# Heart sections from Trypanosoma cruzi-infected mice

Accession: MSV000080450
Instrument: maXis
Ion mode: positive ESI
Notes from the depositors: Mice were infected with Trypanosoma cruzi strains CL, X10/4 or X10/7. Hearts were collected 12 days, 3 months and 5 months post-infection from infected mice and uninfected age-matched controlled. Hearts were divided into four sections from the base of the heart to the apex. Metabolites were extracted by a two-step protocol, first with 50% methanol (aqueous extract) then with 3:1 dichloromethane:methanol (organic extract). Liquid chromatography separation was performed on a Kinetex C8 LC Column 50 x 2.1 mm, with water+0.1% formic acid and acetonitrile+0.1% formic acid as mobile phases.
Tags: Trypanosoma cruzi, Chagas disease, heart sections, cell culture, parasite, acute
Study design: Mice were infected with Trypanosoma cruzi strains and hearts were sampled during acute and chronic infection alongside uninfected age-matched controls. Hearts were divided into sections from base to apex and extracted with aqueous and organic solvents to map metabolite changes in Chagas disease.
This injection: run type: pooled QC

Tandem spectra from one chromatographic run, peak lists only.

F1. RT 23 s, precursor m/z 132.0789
mass/charge  relative abundance
86.0990  12
87.0575  16
87.0815  8
90.0571  100
114.0687  7
115.0518  2
132.0787  79

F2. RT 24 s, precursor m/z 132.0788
mass/charge  relative abundance
86.0988  14
87.0578  12
87.0817  9
90.0571  100
114.0673  5
115.0516  3
132.0790  73

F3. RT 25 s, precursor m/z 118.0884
mass/charge  relative abundance
84.9632  10
92.0273  29
100.1141  65
102.0590  15
104.0802  8
115.0162  15
118.0861  100

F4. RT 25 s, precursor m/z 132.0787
mass/charge  relative abundance
86.0985  21
87.0570  17
87.0807  5
90.0571  100
114.0680  6
115.0515  3
132.0785  62

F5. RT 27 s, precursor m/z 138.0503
mass/charge  relative abundance
82.0422  28
83.0260  2
92.0267  9
94.0418  41
95.0447  3
110.0367  100
111.0396  10
112.0522  2
119.0371  87
120.0223  4
120.0386  6
128.0480  6
138.0501  39

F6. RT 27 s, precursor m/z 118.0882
mass/charge  relative abundance
92.0270  52
100.1139  46
118.0892  100

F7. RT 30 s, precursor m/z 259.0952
mass/charge  relative abundance
78.0366  3
80.0518  12
86.1005  4
94.0396  2
96.0458  7
110.0380  4
119.0375  3
123.0576  100
124.0459  4
124.0589  7
125.0006  3
137.0475  40

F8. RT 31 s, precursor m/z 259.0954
mass/charge  relative abundance
78.0364  3
80.0507  22
85.0294  8
86.0983  7
96.0452  5
98.9881  3
104.1084  4
106.0268  2
110.0394  7
119.0366  3
123.0567  100
124.0603  6
137.0475  70
138.0504  3
184.0790  4

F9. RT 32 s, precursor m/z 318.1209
mass/charge  relative abundance
84.0444  2
85.0310  3
85.0649  2
91.0564  18
94.0416  5
95.0506  14
110.0350  7
114.0422  2
119.0510  13
123.0454  23
128.9881  2
136.0782  40
137.0484  100
137.0823  5
138.0513  5
147.0458  3
153.0497  2
165.0584  10
182.0850  13
184.9638  3
190.9552  2

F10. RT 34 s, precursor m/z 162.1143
mass/charge  relative abundance
85.0301  22
86.0606  7
102.0935  24
103.0414  47
105.0084  6
111.0300  6
118.0759  6
121.0367  7
133.0233  5
136.9004  8
162.1166  100

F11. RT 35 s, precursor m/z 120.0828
mass/charge  relative abundance
77.0391  7
91.0568  11
92.0617  4
93.0301  4
93.0751  5
95.0506  26
103.0563  80
103.1030  4
104.0596  5
105.0468  42
120.0824  100

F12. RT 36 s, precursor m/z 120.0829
mass/charge  relative abundance
77.0400  5
91.0565  33
93.0702  8
95.0526  10
96.9935  3
103.0202  4
103.0571  100
105.0463  23
118.0682  5
120.0830  86

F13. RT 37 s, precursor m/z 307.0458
mass/charge  relative abundance
76.0238  41
84.0460  100
84.0825  6
85.0423  28
92.0180  7
100.0255  6
109.0779  8
112.0248  6
113.0365  7
130.0502  19
131.0472  8
131.9965  6
140.0414  7
142.0458  13
144.0117  11
153.0449  10
160.0119  6
162.0238  15
177.0360  18
179.0505  10
181.0328  7
185.0396  16
193.0070  7
197.0526  7
211.0155  15
229.0292  11
243.0408  6
307.0461  15

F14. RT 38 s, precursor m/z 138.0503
mass/charge  relative abundance
82.0417  28
83.0264  3
92.0260  6
94.0423  36
110.0368  100
111.0385  6
119.0371  80
120.0372  6
138.0492  33

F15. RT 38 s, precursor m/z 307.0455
mass/charge  relative abundance
76.0248  23
78.9399  7
80.0484  5
84.0463  100
85.0421  14
96.0474  13
105.9834  5
110.0560  6
113.0196  7
114.0030  5
121.0667  6
130.0527  7
131.0467  8
137.0471  17
139.0340  11
153.0472  5
162.0276  9
163.0331  6
165.1008  5
170.0396  6
177.0349  9
185.0366  17
188.0392  5
193.0088  6
229.0222  9
231.0429  9
243.0548  8
307.0422  19

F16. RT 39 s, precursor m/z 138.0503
mass/charge  relative abundance
82.0422  19
83.0234  3
83.0446  2
92.0253  8
94.0420  29
110.0370  100
111.0382  10
112.0537  3
119.0374  67
120.0388  8
128.0481  4
138.0504  29

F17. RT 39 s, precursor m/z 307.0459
mass/charge  relative abundance
75.0154  14
76.0236  44
76.0376  22
83.0604  13
84.0465  100
85.0397  24
98.0617  12
100.0273  14
100.0617  11
110.0305  12
110.0636  13
112.0236  12
114.0541  12
116.0126  11
120.0840  11
131.0412  27
137.0316  12
137.0490  26
155.0617  12
162.0261  16
163.0239  11
174.0435  16
174.9972  12
184.0290  13
211.0149  29
229.0262  13
231.0459  43
307.0434  34

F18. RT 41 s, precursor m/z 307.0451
mass/charge  relative abundance
76.0234  63
84.0465  100
86.0629  24
86.0935  21
88.0237  26
97.0751  16
107.0501  18
107.9953  15
109.0776  19
110.0693  22
113.0187  20
120.0818  15
131.0487  17
133.1083  18
137.0483  17
142.0333  29
142.0538  20
162.0210  22
168.0140  19
171.0202  16
175.1071  17
192.9985  28
193.0196  16
211.0160  28
223.1487  20
231.0439  28
255.1499  17
262.0554  17

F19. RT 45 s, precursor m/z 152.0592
mass/charge  relative abundance
74.9331  8
80.0284  13
95.0745  18
100.0216  8
109.0529  11
110.0360  31
124.0212  9
124.0377  5
128.0458  16
134.0505  10
135.0327  39
145.0016  11
152.0584  100

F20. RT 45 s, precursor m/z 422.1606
mass/charge  relative abundance
76.0217  25
84.0461  23
85.0420  11
88.0261  7
95.0575  11
97.0670  33
116.0159  9
120.0819  10
127.0591  8
130.0514  14
137.0478  100
138.0533  10
142.0393  9
144.0134  8
159.0314  7
162.0252  19
170.0641  10
179.0495  9
184.0773  7
193.0069  20
211.0163  16
229.0240  15
270.9392  11
276.0787  7
290.9794  7
308.0911  12
313.0601  9
329.0423  61

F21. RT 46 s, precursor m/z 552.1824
mass/charge  relative abundance
85.0407  2
97.0353  2
110.0371  4
110.0747  3
112.0507  4
128.0507  2
135.0294  7
137.0475  38
138.0485  3
151.0771  3
152.0586  100
153.0423  10
153.0666  6
185.1034  3
202.1371  2
209.0385  3
211.0145  4
212.0213  2
215.9820  2
221.0269  2
284.1018  5
286.1511  2
310.0930  3
311.0273  5
313.0666  2
315.0587  4
329.0439  8
469.5059  2

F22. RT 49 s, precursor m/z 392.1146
mass/charge  relative abundance
76.0260  72
78.0218  15
84.0417  30
85.0301  21
86.0638  25
86.1021  16
96.0471  37
97.0128  20
116.0177  38
123.0574  14
125.0126  15
130.0485  19
134.9793  16
137.0475  100
141.0062  15
142.0339  26
149.0266  19
162.0252  40
189.0720  16
193.0144  18
194.9474  14
197.0557  15
206.0015  18
211.0136  24
213.1251  14
225.1107  14
233.0662  26
239.0127  22

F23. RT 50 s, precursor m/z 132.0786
mass/charge  relative abundance
74.9791  8
77.0404  6
85.0554  13
86.0982  48
87.0820  6
90.0571  100
95.0491  9
97.0085  7
102.0467  19
103.0554  48
104.0579  8
105.0458  36
106.0514  9
114.0694  19
132.0791  62

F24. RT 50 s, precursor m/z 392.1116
mass/charge  relative abundance
76.0246  81
84.0485  39
84.9617  26
85.0295  15
97.0133  17
108.0827  14
116.0177  58
119.0421  17
122.0270  18
124.0883  16
137.0463  100
139.0847  13
142.0306  21
160.0444  11
161.0816  15
162.0192  28
182.9947  13
184.9806  11
187.0522  11
213.0871  12
243.0026  12
243.0494  14
245.0607  28
248.0604  12
263.0710  12
308.0941  15
310.0805  11
337.0551  13

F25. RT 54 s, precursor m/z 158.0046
mass/charge  relative abundance
78.9994  13
83.0863  9
94.9828  18
97.0100  39
106.9937  18
116.9772  5
125.0049  100
130.0672  26

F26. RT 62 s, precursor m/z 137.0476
mass/charge  relative abundance
79.0247  6
110.0371  55
112.0513  6
119.0352  8
122.0737  4
137.0484  100

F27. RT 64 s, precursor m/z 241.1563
mass/charge  relative abundance
84.0835  12
88.9937  7
94.0681  6
96.0834  7
97.0103  7
98.0955  7
98.9832  6
105.0444  6
106.0377  8
110.0364  6
110.0747  9
120.0777  7
124.9703  6
125.0485  6
127.0512  8
128.1109  10
129.9680  6
157.0638  15
163.0418  10
167.0815  6
179.0217  7
181.0976  7
194.0896  6
195.0927  6
196.0984  7
205.0323  6
213.1635  6
241.1585  100

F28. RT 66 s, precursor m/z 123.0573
mass/charge  relative abundance
78.0361  12
80.0517  100
96.0467  21
106.0294  4
123.0573  87

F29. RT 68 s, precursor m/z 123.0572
mass/charge  relative abundance
78.0359  15
80.0518  63
81.0567  5
96.0461  27
106.0313  3
107.0573  2
121.0804  1
123.0568  100

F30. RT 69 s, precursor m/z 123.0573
mass/charge  relative abundance
78.0357  12
79.0441  4
80.0511  100
82.0826  5
87.0648  4
96.0469  37
97.0102  3
106.0299  4
123.0570  91

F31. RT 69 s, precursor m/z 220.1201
mass/charge  relative abundance
79.0578  29
84.9628  18
90.0591  56
91.0580  16
95.0506  22
96.0827  41
98.0228  15
100.9944  14
102.0238  17
107.0489  14
112.9918  16
116.0355  15
124.0781  92
130.0652  35
132.0540  17
137.0510  25
142.0957  15
145.1091  18
147.0273  15
149.0254  21
157.0766  34
158.0669  24
175.0903  21
176.0826  23
184.0984  26
190.9633  67
202.1084  27
220.1218  100

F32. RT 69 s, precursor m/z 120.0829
mass/charge  relative abundance
80.0511  8
91.0565  36
93.0707  15
103.0557  100
104.0541  7
105.0472  29
120.0825  66

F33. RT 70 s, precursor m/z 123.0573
mass/charge  relative abundance
78.0365  18
79.0389  2
80.0518  79
95.0513  2
95.0648  2
96.0468  21
105.0473  2
106.0290  2
108.0602  2
123.0575  100

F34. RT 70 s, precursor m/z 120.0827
mass/charge  relative abundance
91.0563  10
95.0499  5
103.0557  100
105.0478  12
120.0843  63

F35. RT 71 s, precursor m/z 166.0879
mass/charge  relative abundance
79.0564  5
84.9629  12
91.0559  4
93.0726  5
102.9722  3
103.0572  39
107.0530  2
120.0826  100
121.0900  3
131.0520  3

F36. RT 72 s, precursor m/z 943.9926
mass/charge  relative abundance
97.0289  26
104.0622  14
151.0793  13
191.0291  12
252.0860  11
272.1018  14
334.0419  11
336.0644  17
360.9410  12
387.8934  12
387.9980  14
448.1327  15
452.8773  15
461.4122  10
524.0530  13
540.9767  10
579.9133  10
613.6817  12
618.8766  10
622.1449  11
624.8973  15
632.3402  10
698.1100  11
719.9202  11
804.8200  13
832.9826  13
861.6139  12
943.9969  100

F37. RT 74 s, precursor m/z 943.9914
mass/charge  relative abundance
100.1140  16
130.0892  9
137.0497  14
227.0229  14
254.1210  10
262.1146  15
344.1614  13
346.0359  13
370.1476  11
385.0684  15
405.9752  13
407.9590  14
413.9473  11
429.9942  11
436.1078  8
437.0850  11
446.8707  10
451.4865  13
482.7250  10
495.9391  13
503.1052  10
517.0113  15
528.9807  10
572.1079  10
574.9384  10
586.6804  11
744.9535  10
943.9890  100

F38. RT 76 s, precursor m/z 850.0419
mass/charge  relative abundance
120.0018  5
129.9896  5
173.9965  5
212.9124  8
234.9663  5
245.9398  10
250.9149  7
253.9785  5
254.9733  7
263.9538  5
264.9341  5
293.0120  6
295.1215  5
299.9286  13
315.9438  6
319.9324  8
339.9436  6
431.9439  6
432.9193  5
435.4909  5
451.9667  5
543.9459  8
655.9705  9
675.9728  11
693.9895  11
743.8726  5
807.9975  100
808.9938  25

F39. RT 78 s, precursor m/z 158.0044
mass/charge  relative abundance
78.9991  82
84.9607  5
90.9460  10
95.0520  20
97.0086  100
105.0505  7
106.9941  16
111.9740  8
114.9736  7
115.0189  8
116.9797  8
123.0193  13
125.0037  40
129.0617  9
130.0661  42
131.0641  7
153.9943  7

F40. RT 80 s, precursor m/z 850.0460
mass/charge  relative abundance
90.0240  7
95.0153  10
99.9944  11
109.9847  5
139.0397  6
155.9850  7
175.9880  8
182.9702  6
212.9152  14
243.9453  6
245.9393  17
250.9266  5
254.9710  7
268.0123  6
318.9215  7
319.9420  6
389.9335  6
462.3997  6
501.0044  13
524.9219  6
543.9583  10
563.9177  5
655.9703  8
675.9753  14
808.0019  100
808.1340  6
809.0092  26
810.0197  7

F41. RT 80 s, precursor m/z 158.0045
mass/charge  relative abundance
79.0007  15
84.0818  6
95.0904  9
97.0098  100
97.0644  8
98.0296  8
106.9982  6
110.0358  7
112.9770  6
116.9800  9
125.0058  40
130.0663  29
131.0708  7
135.9992  11
143.0099  8
152.9995  6
153.9577  5

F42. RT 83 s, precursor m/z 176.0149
mass/charge  relative abundance
78.9692  11
84.9621  24
97.0663  8
102.0187  19
102.9711  12
106.9950  21
108.9622  7
113.0630  6
113.9635  11
120.0793  7
122.0224  17
125.0049  12
125.9861  7
130.0671  100
131.9747  11
132.0480  7
153.0060  8
158.0050  10
158.0632  24
158.9748  12
165.0074  7

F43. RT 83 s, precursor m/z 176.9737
mass/charge  relative abundance
79.0006  23
81.0132  7
81.0462  12
91.0574  26
97.0077  12
102.9779  3
107.9517  8
113.0600  9
113.1423  3
125.0208  11
127.0353  8
130.0675  100
132.9638  10
135.0093  11
142.0225  11
148.0281  9
148.9741  8
149.0149  10
149.0870  8
153.0127  11
153.9595  8
158.0629  47
159.0809  13
172.9689  12

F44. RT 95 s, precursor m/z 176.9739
mass/charge  relative abundance
77.0379  8
78.9861  7
84.0176  10
84.9618  8
90.9459  7
91.0570  20
97.0108  8
97.0657  9
106.9933  10
108.9581  11
115.0168  9
116.9819  13
119.0149  9
120.0776  10
125.9610  9
128.9846  9
129.0607  11
130.0668  100
131.0749  18
146.9617  4
158.0628  40
161.0071  10
176.9719  9

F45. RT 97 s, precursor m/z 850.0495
mass/charge  relative abundance
92.0326  9
102.9864  5
116.0309  4
175.9924  7
182.9710  11
184.9398  7
221.0835  4
244.9346  4
245.9402  24
246.9215  6
248.9168  9
254.9761  11
262.0994  4
267.9940  4
299.9262  5
317.9396  9
391.9314  4
400.9794  5
431.9375  7
451.9525  8
503.9160  5
523.9485  6
543.9539  5
563.9563  4
675.9789  21
693.9802  7
808.0005  100
808.9903  15

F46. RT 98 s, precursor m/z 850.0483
mass/charge  relative abundance
145.0833  8
171.9986  8
175.9878  13
212.9215  16
248.9216  17
250.9305  8
266.0059  6
266.9252  8
291.9486  8
297.9339  15
299.9293  10
301.9714  7
319.9316  9
359.9482  11
409.9426  7
472.9444  7
523.9436  8
543.9676  11
563.9683  9
581.9792  10
591.8922  7
655.9717  10
675.9769  11
694.0040  13
695.9906  7
807.9957  100
809.0005  30
850.0432  15

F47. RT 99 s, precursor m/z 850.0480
mass/charge  relative abundance
123.0853  6
185.9577  5
215.9651  5
217.0641  5
227.9271  5
234.9665  11
245.9382  21
246.9215  6
248.9174  5
254.9678  6
299.9254  10
319.9299  12
327.9940  6
359.9341  5
369.9815  5
411.9411  9
431.9233  8
452.9416  5
523.9621  8
543.9572  21
546.0361  6
567.9145  5
584.0062  5
655.9827  5
675.9751  15
808.0054  100
808.9991  20
810.0132  5

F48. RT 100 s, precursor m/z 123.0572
mass/charge  relative abundance
78.0359  14
79.0457  4
80.0519  100
81.0514  2
96.0475  30
123.0577  73

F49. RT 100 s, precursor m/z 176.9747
mass/charge  relative abundance
84.9614  25
86.9944  9
90.9487  14
94.0788  15
95.0880  10
97.0086  27
97.0684  8
99.0520  11
105.0368  10
108.9585  12
115.0200  9
116.9908  10
117.0755  7
120.0820  17
120.9825  10
123.0736  10
125.0030  8
125.9615  6
130.0678  100
131.0056  8
131.0718  12
131.9755  7
135.9475  13
142.0678  10
150.0136  7
153.0160  10
158.0051  9
158.0617  22

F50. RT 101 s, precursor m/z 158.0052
mass/charge  relative abundance
81.0125  17
83.0517  17
97.0087  100
99.0452  17
106.9927  36
116.9766  16
117.0494  6
117.9343  10
125.0063  38
125.9902  16
130.0684  89
132.0839  17
158.0024  16

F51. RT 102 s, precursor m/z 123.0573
mass/charge  relative abundance
78.0354  18
80.0511  100
81.0562  2
96.0460  38
105.0480  6
106.0343  3
123.0572  94
